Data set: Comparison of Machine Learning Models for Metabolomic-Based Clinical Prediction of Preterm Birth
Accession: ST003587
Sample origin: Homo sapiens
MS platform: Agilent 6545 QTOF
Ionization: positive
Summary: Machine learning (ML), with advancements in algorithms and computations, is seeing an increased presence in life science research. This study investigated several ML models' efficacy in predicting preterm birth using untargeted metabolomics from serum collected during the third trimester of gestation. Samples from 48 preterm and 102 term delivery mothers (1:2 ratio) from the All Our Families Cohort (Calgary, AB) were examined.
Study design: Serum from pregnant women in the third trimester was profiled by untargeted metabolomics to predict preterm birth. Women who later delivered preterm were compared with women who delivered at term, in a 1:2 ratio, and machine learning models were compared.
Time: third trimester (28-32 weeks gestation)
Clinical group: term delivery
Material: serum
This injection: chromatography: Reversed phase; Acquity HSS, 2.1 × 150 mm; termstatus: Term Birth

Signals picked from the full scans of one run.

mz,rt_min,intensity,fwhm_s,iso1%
651.910,9.93,5.6e2,12,-
718.528,9.93,4.9e2,12,-
333.166,9.93,5.8e2,6,-
365.192,9.93,5.4e2,4,-
373.236,9.94,7.7e2,11,52
317.207,9.94,6.4e2,6,-
724.488,9.95,1.2e3,11,-
315.193,9.96,1.0e3,4,-
489.338,9.96,2.5e3,8,35
310.156,9.96,2.3e3,4,24
546.353,9.97,1.1e3,5,35
629.396,9.97,1.2e3,13,28
194.593,9.97,1.1e3,4,-
299.161,9.98,2.6e3,3,15
490.811,9.98,2.5e3,12,-
185.588,9.98,1.8e3,4,25
269.137,9.98,7.3e2,3,-
449.147,9.98,5.9e2,4,-
370.257,9.98,3.5e3,4,21
161.096,9.98,1.3e3,4,-
215.106,9.98,1.1e3,4,-
393.157,9.98,9.5e2,4,-
249.183,9.98,9.4e2,7,-
209.117,9.98,9.1e2,3,-
332.221,9.98,7.4e2,4,-
363.156,9.98,6.9e2,4,-
237.111,9.98,6.5e2,3,-
294.206,9.98,5.9e2,4,-
487.832,9.99,1.2e3,12,-
206.101,9.99,9.1e2,5,-
570.353,9.99,6.3e2,5,-
395.202,10.00,5.6e2,4,-
491.312,10.00,7.2e2,11,-
479.319,10.00,6.4e2,13,-
186.185,10.01,1.2e3,4,-
629.897,10.02,7.6e2,12,-
488.333,10.02,7.1e2,10,36
269.208,10.02,7.1e2,6,-
246.623,10.03,1.3e3,5,31
539.317,10.03,2.1e3,6,-
476.273,10.03,1.9e3,4,24
495.292,10.04,6.2e2,4,-
607.382,10.06,1.6e3,14,63
257.150,10.06,1.2e3,3,-
349.161,10.06,5.0e2,4,-
429.141,10.07,8.1e2,4,-
457.306,10.07,6.4e2,10,50
305.207,10.07,5.3e2,10,-
465.819,10.07,1.2e3,13,48
327.192,10.08,1.1e3,6,-
279.193,10.08,7.3e2,3,-
604.905,10.08,5.1e2,14,-
329.207,10.09,2.0e3,11,20
469.300,10.10,6.5e2,14,-
140.068,10.11,2.2e3,7,-
597.280,10.11,9.2e2,6,-
603.297,10.11,2.5e3,4,19
580.290,10.11,1.2e3,6,27
296.145,10.11,5.9e2,6,-
913.604,10.11,5.3e2,10,-
586.307,10.12,2.2e3,4,30
991.669,10.12,9.9e2,3,50
295.642,10.12,6.9e2,6,-
297.146,10.12,2.0e3,6,43
540.317,10.12,9.0e2,5,42
765.985,10.12,8.6e2,3,96
298.144,10.12,8.5e2,6,-
524.298,10.12,7.9e2,4,52
276.633,10.12,6.7e2,6,57
962.590,10.12,6.2e2,2,-
534.292,10.12,5.3e2,3,-
313.670,10.13,6.2e2,6,-
445.312,10.14,1.0e3,7,-
585.370,10.16,2.2e3,14,21
292.654,10.16,1.6e3,6,34
98.984,10.16,1.0e3,7,-
312.228,10.16,7.3e2,4,-
298.176,10.16,2.6e3,4,-
267.171,10.16,1.9e3,4,-
582.892,10.17,7.1e2,11,-
345.166,10.18,7.9e2,3,-
605.327,10.18,5.5e2,3,-
585.871,10.19,1.2e3,15,-
435.292,10.19,5.9e2,12,-
447.286,10.20,6.1e2,14,-
869.578,10.22,8.1e2,11,-
561.381,10.22,5.2e2,12,-
349.161,10.23,8.8e2,4,-
124.964,10.23,7.1e2,176,-
563.357,10.23,2.6e3,12,58
443.806,10.23,1.2e3,12,49
544.335,10.23,9.9e2,6,34
280.654,10.24,9.6e2,4,41
269.208,10.24,5.0e2,7,-
366.299,10.24,2.0e3,4,21
321.241,10.24,1.3e3,5,23
319.223,10.24,1.1e3,6,-
259.166,10.24,5.5e2,4,-
552.364,10.24,5.0e2,9,-
560.879,10.25,7.7e2,12,-
680.430,10.26,5.6e2,15,-
542.347,10.27,7.4e2,11,-
287.198,10.29,6.9e2,4,-
825.552,10.29,1.2e3,11,-
243.134,10.29,7.3e2,6,-
421.793,10.30,8.2e2,10,-
431.314,10.30,6.7e2,4,-
204.138,10.31,1.6e3,4,-
539.367,10.31,6.0e2,12,-
371.178,10.31,5.8e2,3,-
541.343,10.32,3.4e3,13,58
372.272,10.32,1.8e3,4,19
203.598,10.32,1.3e3,4,29
345.166,10.32,6.6e2,6,-
530.352,10.32,4.8e2,12,-
281.210,10.32,6.3e2,4,-
538.866,10.33,1.0e3,10,-
665.442,10.33,5.5e2,5,-
591.406,10.33,2.5e3,9,-
658.417,10.33,8.4e2,13,-
826.555,10.33,5.5e2,11,-
480.306,10.34,2.1e3,4,27
293.207,10.34,9.7e2,10,-
91.007,10.34,9.1e2,208,-
502.288,10.34,6.3e2,4,-
259.630,10.34,4.9e2,3,-
621.415,10.35,9.0e2,4,36
178.088,10.35,1.1e3,4,-
658.918,10.35,5.4e2,15,-
592.409,10.36,6.5e2,10,-
438.296,10.37,2.1e3,4,20
333.166,10.37,1.0e3,4,-
577.391,10.37,1.8e3,4,-
460.277,10.38,6.6e2,4,-
399.174,10.38,1.6e3,4,21
416.164,10.38,9.7e2,4,-
393.157,10.38,7.9e2,4,-
224.093,10.38,7.0e2,4,-
328.178,10.38,4.9e2,3,-
335.181,10.39,6.7e2,4,-
319.187,10.39,5.4e2,6,-
249.184,10.39,1.7e3,4,-
354.263,10.39,8.7e2,5,-
410.147,10.39,5.7e2,4,-
528.408,10.40,5.4e2,4,-
533.363,10.40,2.8e3,4,25
402.257,10.40,2.3e3,11,-
517.354,10.40,6.1e2,12,44
569.298,10.41,1.1e3,3,32
575.315,10.41,6.7e2,4,-
285.153,10.41,2.5e3,4,29
548.377,10.41,2.1e3,3,29
636.403,10.41,1.2e3,14,64
513.340,10.41,1.1e3,4,-
484.382,10.41,7.8e2,5,-
294.139,10.41,5.1e2,4,-
576.408,10.42,1.3e3,4,-
365.134,10.42,9.8e2,4,-
513.243,10.43,5.1e2,3,-
545.339,10.43,2.8e3,5,-
516.853,10.43,1.1e3,11,-
402.759,10.43,9.1e2,12,-
606.305,10.43,5.6e2,4,-
341.207,10.43,4.9e2,27,-
781.526,10.44,1.9e3,10,34
263.197,10.44,1.0e3,8,-
508.338,10.44,5.9e2,10,-
290.639,10.44,5.3e2,7,-
289.640,10.44,1.5e3,5,31
247.226,10.44,5.4e2,3,-
104.106,10.45,1.2e3,4,-
440.356,10.45,6.8e2,4,-
533.148,10.45,6.1e2,3,-
308.278,10.45,5.1e2,3,-
336.310,10.45,7.2e2,4,-
291.251,10.45,5.0e2,4,-
331.223,10.46,2.5e3,6,21
317.208,10.46,5.6e2,7,-
546.344,10.46,5.5e2,6,-
396.330,10.46,4.8e2,4,-
480.343,10.46,1.9e3,6,24
502.324,10.46,6.5e2,6,-
260.657,10.46,6.0e2,4,-
352.304,10.47,4.8e2,3,-
327.249,10.48,1.2e3,5,-
545.379,10.48,1.1e3,4,30
614.892,10.49,9.7e2,14,-
418.740,10.49,7.2e2,4,-
441.283,10.49,6.4e2,3,-
504.349,10.50,2.5e3,4,30
503.257,10.50,1.0e3,4,-
258.111,10.50,6.0e2,4,-
203.106,10.50,2.5e3,3,14
482.358,10.50,2.3e3,6,-
249.124,10.50,1.9e3,4,25
57.069,10.50,1.5e3,4,-
259.063,10.50,1.3e3,3,-
300.089,10.50,1.1e3,4,-
361.130,10.50,1.1e3,4,28
296.153,10.50,8.7e2,3,-
175.111,10.50,6.7e2,4,-
165.054,10.50,5.8e2,4,-
277.179,10.51,2.9e3,4,19
199.093,10.51,2.8e3,4,28
367.147,10.51,1.4e3,4,-
497.241,10.51,9.4e2,3,-
387.209,10.51,5.1e2,3,-
178.580,10.51,9.7e2,4,-
486.326,10.51,5.2e2,13,60
318.062,10.52,1.0e3,5,-
611.913,10.52,5.4e2,15,-
614.390,10.53,1.5e3,13,29
738.503,10.53,8.5e2,11,-
547.379,10.54,1.3e3,8,-
494.840,10.55,1.0e3,14,64
737.500,10.56,2.2e3,10,-
283.223,10.58,1.3e3,5,-
380.244,10.58,7.7e2,8,-
592.879,10.59,1.1e3,14,-
92.503,10.60,6.3e2,110,-
397.197,10.60,4.9e2,3,-
140.951,10.61,6.7e2,70,-
592.378,10.62,2.1e3,13,-
473.328,10.62,5.3e2,11,-
589.899,10.64,6.6e2,14,63
472.827,10.64,1.2e3,11,-
399.197,10.65,1.4e3,4,23
335.181,10.65,9.5e2,4,-
464.312,10.66,1.5e3,5,21
277.179,10.66,2.8e3,4,17
262.143,10.66,1.1e3,3,-
399.249,10.66,1.1e3,3,-
199.093,10.66,1.0e3,4,-
178.580,10.67,2.3e3,4,19
422.234,10.67,5.5e2,3,-
283.223,10.70,1.4e3,6,-
570.866,10.70,1.2e3,12,43
311.197,10.71,7.8e2,8,-
693.474,10.72,2.0e3,10,32
570.364,10.72,2.1e3,13,-
567.886,10.73,7.7e2,14,-
453.793,10.74,1.4e3,13,-
568.388,10.75,4.8e2,13,-
454.294,10.76,5.1e2,14,-
371.275,10.76,8.1e2,14,-
69.994,10.77,2.6e3,223,-
453.291,10.78,2.9e3,12,-
354.262,10.78,1.6e3,4,24
665.425,10.78,6.8e2,14,-
335.124,10.80,1.3e3,4,25
367.186,10.80,1.1e3,6,-
450.813,10.80,8.2e2,11,-
883.594,10.80,5.0e2,12,-
567.348,10.81,1.1e3,4,-
281.171,10.81,8.1e2,5,-
508.374,10.82,1.2e3,7,-
548.352,10.83,2.4e3,13,55
545.873,10.83,9.0e2,13,61
409.197,10.86,1.9e3,4,25
295.165,10.86,8.3e2,4,-
431.278,10.88,2.1e3,12,53
649.447,10.88,1.1e3,10,39
428.800,10.88,5.6e2,11,73
643.411,10.89,8.0e2,15,-
292.232,10.89,7.6e2,5,-
314.304,10.90,6.0e2,4,-
91.504,10.91,2.8e3,194,-
354.263,10.91,3.0e3,3,22
345.238,10.91,5.5e2,5,-
839.567,10.92,7.6e2,9,-
140.068,10.92,7.8e2,5,-
309.205,10.92,7.3e2,3,-
643.913,10.92,5.7e2,16,-
343.223,10.92,5.3e2,6,-
326.231,10.92,5.2e2,3,-
339.156,10.93,2.2e3,4,18
518.366,10.93,1.2e3,3,33
280.159,10.93,6.0e2,5,-
524.362,10.94,5.8e2,15,-
526.840,10.95,1.3e3,13,39
579.290,10.95,7.4e2,3,-
324.216,10.96,2.2e3,4,23
149.023,10.96,1.8e3,5,-
526.338,10.97,2.1e3,14,-
409.197,10.97,1.9e3,5,25
411.092,10.97,8.2e2,4,-
523.860,10.97,8.1e2,13,-
621.900,10.98,7.3e2,12,47
445.293,10.99,5.3e2,3,-
111.020,11.01,8.5e2,21,-
621.399,11.02,1.1e3,13,-
591.405,11.02,5.8e2,4,-
315.228,11.02,6.2e2,9,-
409.265,11.03,1.1e3,12,51
795.541,11.03,8.2e2,11,-
355.266,11.03,5.6e2,5,-
354.262,11.05,2.8e3,4,-
547.379,11.05,8.6e2,4,-
501.847,11.05,8.1e2,10,61
353.207,11.05,8.1e2,4,-
309.205,11.06,1.0e3,4,-
61.007,11.07,5.1e2,9,-
504.827,11.07,1.2e3,11,35
503.353,11.08,1.3e3,5,-
504.325,11.09,2.0e3,12,-
331.223,11.09,1.9e3,4,21
327.228,11.09,1.0e3,4,-
459.327,11.10,2.2e3,4,19
605.421,11.10,5.4e2,9,-
599.385,11.11,1.1e3,12,-
415.301,11.12,3.2e3,4,22
70.991,11.13,1.2e3,197,-
599.887,11.13,7.0e2,14,-
186.583,11.14,1.3e3,4,-
166.070,11.14,5.0e2,4,-
596.907,11.15,4.8e2,12,-
581.364,11.18,6.3e2,8,-
317.171,11.19,4.8e2,5,-
479.835,11.20,6.7e2,11,-
482.814,11.20,7.9e2,13,-
361.176,11.21,1.5e3,6,-
751.515,11.22,6.9e2,11,-
482.313,11.22,1.9e3,11,21
297.239,11.23,4.9e2,11,-
545.306,11.23,5.9e2,4,-
577.372,11.24,1.2e3,12,52
223.987,11.24,5.2e2,120,-
349.176,11.28,1.4e3,4,20
391.186,11.29,7.6e2,5,-
203.970,11.29,4.9e2,89,-
460.268,11.30,4.9e2,14,-
211.112,11.31,7.8e2,4,-
385.167,11.32,5.9e2,4,-
441.183,11.33,5.2e2,4,-
439.187,11.33,1.4e3,4,-
555.359,11.33,1.1e3,13,-
532.382,11.33,5.6e2,3,-
460.299,11.34,1.3e3,12,-
509.307,11.34,1.2e3,7,33
460.801,11.35,6.6e2,10,-
555.861,11.36,7.2e2,11,-
321.238,11.36,8.0e2,5,-
707.489,11.40,5.2e2,10,-
361.176,11.43,1.5e3,8,27
336.288,11.45,6.1e2,5,-
315.228,11.45,5.8e2,8,-
327.228,11.46,1.1e3,4,-
533.346,11.46,1.1e3,11,50
479.259,11.46,6.0e2,4,-
201.975,11.48,1.1e3,91,-
524.369,11.48,5.4e2,8,-
723.427,11.48,4.9e2,3,-
353.172,11.51,6.6e2,4,-
325.212,11.52,8.0e2,5,-
438.286,11.52,7.4e2,12,-
233.189,11.55,1.1e3,3,-
512.501,11.64,1.7e3,6,35
511.333,11.65,9.4e2,12,49
606.393,11.68,5.4e2,15,-
311.218,11.70,5.5e2,5,-
358.272,11.71,5.1e2,4,-
549.337,11.71,9.5e2,3,-
493.275,11.73,5.8e2,3,-
341.264,11.77,8.5e2,4,-
315.228,11.77,1.5e3,3,20
297.239,11.78,1.4e3,4,-
199.169,11.79,2.3e3,3,-
332.278,11.79,1.5e3,5,20
371.171,11.79,5.0e2,4,-
111.116,11.80,1.7e3,3,-
489.320,11.80,5.6e2,13,-
303.230,11.83,7.8e2,3,-
359.150,11.85,1.0e3,4,-
146.980,11.92,3.5e3,97,-
472.304,11.92,8.2e2,3,-
449.228,11.93,4.9e2,3,-
335.150,11.93,3.5e3,4,18
279.231,11.93,1.0e3,4,-
347.194,11.93,6.5e2,3,-
466.533,11.94,1.0e3,7,-
473.286,11.94,2.1e3,4,26
496.361,11.94,1.5e3,3,30
317.204,11.94,5.2e2,3,-
105.953,11.97,8.1e2,90,-
355.280,12.00,1.1e3,10,23
311.254,12.01,1.8e3,18,18
540.533,12.02,2.7e3,7,-
498.376,12.03,5.6e2,3,-
489.353,12.04,1.6e3,4,29
140.068,12.04,8.8e2,8,-
531.364,12.04,7.3e2,3,-
511.335,12.04,4.9e2,3,-
347.194,12.04,4.8e2,4,-
475.301,12.04,1.7e3,3,27
509.379,12.04,1.5e3,3,39
497.283,12.04,5.1e2,3,-
460.362,12.05,3.2e3,4,26
226.951,12.05,2.1e3,3,-
541.536,12.05,9.2e2,7,-
527.254,12.05,7.4e2,3,-
